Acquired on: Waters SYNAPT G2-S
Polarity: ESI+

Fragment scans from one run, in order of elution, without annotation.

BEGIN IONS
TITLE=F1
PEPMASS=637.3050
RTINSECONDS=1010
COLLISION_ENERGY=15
298.7697 999
622.3316 836
501.6604 734
487.6905 673
420.1709 632
593.6417 612
433.0605 591
360.2299 571
277.0817 550
452.1544 550
181.0504 530
270.9719 530
394.4696 530
428.7253 530
274.8064 510
509.6567 510
412.7726 489
428.0405 489
END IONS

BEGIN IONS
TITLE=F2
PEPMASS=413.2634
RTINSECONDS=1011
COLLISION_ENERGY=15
265.8083 999
128.8676 326
283.8166 316
302.8163 313
394.7813 300
218.8944 273
357.7991 273
327.8135 255
292.7970 246
313.7887 246
274.8255 233
173.0957 220
276.7697 206
304.7556 206
283.7975 203
144.8684 200
336.6971 200
355.7968 193
END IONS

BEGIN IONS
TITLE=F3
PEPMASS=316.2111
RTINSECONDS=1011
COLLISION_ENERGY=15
116.9343 999
298.8796 812
304.7936 765
172.8630 624
197.1348 562
252.1220 546
288.8228 515
225.8446 406
190.8475 375
227.8308 328
236.0313 297
237.8755 297
303.7890 297
194.8188 281
235.8772 281
269.8435 265
171.8600 250
238.9356 234
END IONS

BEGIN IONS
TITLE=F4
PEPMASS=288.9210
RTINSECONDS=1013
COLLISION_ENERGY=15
247.8844 999
172.8618 810
196.8756 554
138.9121 540
214.8761 405
128.8707 378
218.2126 297
219.8663 270
158.8704 257
162.9381 257
211.8707 257
180.0801 243
250.8345 230
136.9289 211
173.8648 203
208.1257 203
217.8299 203
229.8629 203
END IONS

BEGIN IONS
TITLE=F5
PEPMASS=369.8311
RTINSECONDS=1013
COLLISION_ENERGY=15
228.8546 999
311.8354 982
273.7543 844
281.8445 775
206.9017 689
249.8380 655
236.8555 586
250.8116 551
287.8443 465
244.7878 448
251.8755 448
254.8246 448
112.8965 396
189.8462 396
269.2927 396
251.2203 379
267.8170 379
346.7566 379
END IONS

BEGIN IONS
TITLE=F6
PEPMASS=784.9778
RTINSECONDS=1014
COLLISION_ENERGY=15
157.1634 999
742.6157 941
671.6716 651
249.8177 604
562.7704 500
136.0613 447
712.0901 418
649.2382 395
734.5444 395
767.0411 395
515.6611 372
382.9397 337
484.6982 337
392.8754 325
514.8152 325
632.6968 302
690.6701 302
566.7323 290
END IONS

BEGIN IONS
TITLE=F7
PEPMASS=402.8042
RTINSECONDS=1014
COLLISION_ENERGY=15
228.8203 999
224.9143 863
295.8054 813
267.8715 779
264.8026 728
281.9457 711
198.9987 694
253.8250 660
263.0031 660
266.8000 593
285.8584 576
329.8109 576
351.7356 525
316.7962 508
347.7517 474
190.8898 440
256.9019 440
276.8097 440
END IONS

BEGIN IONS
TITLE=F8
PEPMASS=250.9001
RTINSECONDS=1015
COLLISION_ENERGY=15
132.9064 999
149.9078 861
190.9352 794
194.9081 633
END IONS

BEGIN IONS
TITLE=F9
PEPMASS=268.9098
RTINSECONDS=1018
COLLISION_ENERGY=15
107.0108 999
127.0603 711
171.8586 651
132.9005 633
151.0182 530
122.9503 422
201.2314 409
252.9514 409
182.9494 394
136.0609 393
186.9011 348
192.0337 348
228.8838 348
252.0136 348
133.0681 303
193.8686 303
206.9013 288
189.8676 257
END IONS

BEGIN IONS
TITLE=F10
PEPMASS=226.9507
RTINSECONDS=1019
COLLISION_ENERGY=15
148.9256 999
151.9140 758
185.9989 655
150.9166 586
167.8788 517
END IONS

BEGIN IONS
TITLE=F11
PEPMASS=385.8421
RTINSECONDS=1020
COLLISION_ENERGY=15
286.7849 999
256.8389 782
280.8330 591
282.7929 553
210.8409 527
304.7963 501
369.8295 450
214.8520 437
301.7956 437
305.2272 437
272.8542 424
274.8569 411
293.8338 411
211.8523 399
279.8397 399
301.8318 386
314.8443 386
254.8434 373
END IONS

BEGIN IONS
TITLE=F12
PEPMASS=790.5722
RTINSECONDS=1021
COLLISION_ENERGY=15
680.5530 999
104.0841 929
215.1508 844
422.0780 563
483.7556 506
755.6033 506
658.6275 478
383.3270 464
661.3507 422
613.6596 394
371.7863 380
536.1216 366
699.5949 352
728.5682 324
593.6736 295
430.8076 281
640.6644 281
170.0726 278
END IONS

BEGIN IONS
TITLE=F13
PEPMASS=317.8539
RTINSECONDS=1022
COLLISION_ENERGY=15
218.1602 999
192.8886 534
113.9418 532
111.8930 500
148.0615 482
304.6714 465
172.8686 445
184.8868 413
196.8492 413
198.8524 379
305.1155 362
212.8369 344
231.8326 344
119.9249 327
167.8663 327
238.8721 327
248.8518 310
182.8476 288
END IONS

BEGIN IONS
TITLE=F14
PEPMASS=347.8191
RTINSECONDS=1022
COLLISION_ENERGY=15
204.8331 999
136.0627 246
266.8321 181
222.8403 122
205.8350 104
307.8586 88
128.8924 67
205.8284 64
297.9131 59
284.8435 56
268.8294 55
156.8885 52
266.8417 46
174.8975 42
206.9022 42
220.8473 42
137.0583 41
267.8354 41
END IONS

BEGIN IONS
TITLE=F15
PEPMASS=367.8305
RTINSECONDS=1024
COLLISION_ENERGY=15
192.8780 999
248.9082 839
249.8368 779
200.9103 759
209.9500 699
240.8814 659
285.8580 659
227.7838 619
229.8428 619
337.8855 599
248.9565 599
264.8051 579
287.9194 579
235.8705 559
182.8861 558
209.8716 551
302.9548 519
305.8836 519
END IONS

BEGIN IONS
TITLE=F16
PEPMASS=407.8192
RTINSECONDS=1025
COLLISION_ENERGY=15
326.7980 999
281.7947 629
200.8391 444
327.8028 422
283.8683 400
344.8134 373
265.8020 369
275.8232 326
273.8014 301
304.8721 296
259.7614 289
317.0531 289
264.8023 281
294.3195 281
349.7620 281
203.8484 266
278.7555 266
172.8887 244
END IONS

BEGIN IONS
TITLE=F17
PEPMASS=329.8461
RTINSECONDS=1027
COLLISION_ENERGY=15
249.8340 999
232.8249 700
170.0130 632
249.8429 491
209.8771 474
267.8432 463
300.1842 440
217.8398 429
230.8712 429
175.0134 419
210.8758 418
176.0189 395
219.0757 395
269.8459 384
175.0210 383
142.1242 327
133.0643 325
214.8309 316
END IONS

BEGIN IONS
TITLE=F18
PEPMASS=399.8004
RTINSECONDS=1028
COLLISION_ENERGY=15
288.7869 999
312.8828 928
258.8553 785
318.8060 749
326.8007 685
249.8292 678
246.7918 589
291.7957 571
263.9167 553
267.8046 553
218.8206 535
250.8299 535
251.7897 535
311.8376 535
268.8688 527
268.8746 525
172.8708 500
197.8581 482
END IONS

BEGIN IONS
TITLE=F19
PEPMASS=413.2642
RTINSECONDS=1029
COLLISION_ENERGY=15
355.8005 999
265.8021 779
256.8449 529
284.8142 509
310.2542 480
258.0769 460
176.9932 420
312.1070 390
397.7733 370
286.8848 350
249.8379 342
278.8256 340
260.0115 330
284.8584 330
204.8284 320
277.9005 320
156.8884 288
208.9379 280
END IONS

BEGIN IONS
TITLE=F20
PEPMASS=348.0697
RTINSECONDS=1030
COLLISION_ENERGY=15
204.8339 999
136.0619 416
266.8323 347
222.8420 115
156.8890 105
284.8429 102
249.8340 67
119.0367 66
205.8354 65
114.1005 56
256.8813 55
203.8348 52
267.8461 52
307.8573 50
213.8580 44
216.8573 44
185.0409 43
231.8430 43
END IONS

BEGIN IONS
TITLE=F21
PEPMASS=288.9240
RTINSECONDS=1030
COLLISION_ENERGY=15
232.8314 999
136.0620 975
223.8403 856
129.9042 734
235.8503 714
245.8950 619
168.0574 547
212.8485 547
212.8815 547
118.9204 523
231.8707 523
132.9055 500
158.8674 500
229.8748 500
207.8558 470
162.9352 428
200.8391 428
156.8874 404
END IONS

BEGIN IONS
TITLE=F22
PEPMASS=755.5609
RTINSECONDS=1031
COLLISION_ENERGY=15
601.7275 999
692.5868 934
720.1696 639
575.6685 573
556.9728 557
607.6269 557
373.7782 475
695.5899 442
507.8181 426
526.6523 426
710.6636 410
620.7839 393
490.7505 377
492.3644 377
576.6783 360
644.7413 360
645.6862 360
420.7421 328
END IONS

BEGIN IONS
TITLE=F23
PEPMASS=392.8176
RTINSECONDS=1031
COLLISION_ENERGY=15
174.8985 999
194.0456 583
124.9405 486
253.8359 472
304.8102 472
103.9995 469
212.8252 444
239.8784 444
260.7893 444
286.7850 442
261.8559 430
286.7939 429
320.1388 402
351.7397 402
157.8865 389
232.8428 375
236.8515 375
274.7953 375
END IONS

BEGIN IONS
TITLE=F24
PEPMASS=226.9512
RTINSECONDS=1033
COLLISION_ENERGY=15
132.9002 999
156.8906 892
149.9052 742
114.9215 642
192.0179 571
END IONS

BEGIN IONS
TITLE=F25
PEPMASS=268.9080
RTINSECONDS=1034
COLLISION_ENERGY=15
143.8974 999
241.0957 877
183.1138 707
192.8723 590
171.8586 560
192.8668 559
171.0802 512
180.9182 414
194.9255 390
210.8806 341
END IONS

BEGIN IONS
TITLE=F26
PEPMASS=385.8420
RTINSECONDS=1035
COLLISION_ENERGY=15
254.8444 999
264.8022 698
228.1895 601
328.3890 505
287.9088 473
345.7158 462
118.9252 398
248.8255 376
379.7512 354
262.8685 344
265.8019 301
332.9341 290
249.8263 279
374.1123 279
207.9875 269
279.8420 269
293.8348 269
343.8328 269
END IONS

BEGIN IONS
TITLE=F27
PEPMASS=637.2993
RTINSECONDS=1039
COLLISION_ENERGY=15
158.9650 999
537.8247 955
570.2836 932
439.6705 910
585.1458 910
460.7465 777
525.1814 710
330.8716 688
478.7503 621
497.5918 621
572.9098 621
607.2877 621
191.8817 533
291.8334 533
377.8245 533
479.9806 533
503.7527 511
164.9333 507
END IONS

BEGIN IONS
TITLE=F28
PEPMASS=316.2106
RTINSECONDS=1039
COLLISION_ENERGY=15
229.8602 999
138.9558 744
205.1016 744
171.8555 723
141.9067 659
191.8480 659
244.7847 638
240.8711 595
135.0791 574
234.2892 574
132.9079 553
173.0807 531
234.9142 531
189.8676 506
128.9445 489
194.9055 489
212.8642 446
235.8704 404
END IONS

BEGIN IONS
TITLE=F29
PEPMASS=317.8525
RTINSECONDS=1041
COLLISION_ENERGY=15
137.0591 999
233.8333 795
236.0874 652
232.8427 632
254.8813 612
210.8860 571
215.8271 489
156.8952 469
274.8841 449
172.8595 408
239.8027 408
212.8540 396
260.8822 387
234.8246 367
136.0635 365
166.9095 365
160.0696 347
213.8653 347
END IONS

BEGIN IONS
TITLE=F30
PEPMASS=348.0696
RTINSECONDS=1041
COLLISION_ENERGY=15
204.8354 999
204.8289 849
136.0634 687
206.8305 328
266.8325 287
267.8414 274
289.8468 243
202.8440 204
112.8996 202
204.8586 182
222.8487 177
198.8742 170
205.8356 166
220.8428 162
247.8727 162
189.8401 158
275.8128 154
211.8453 150
END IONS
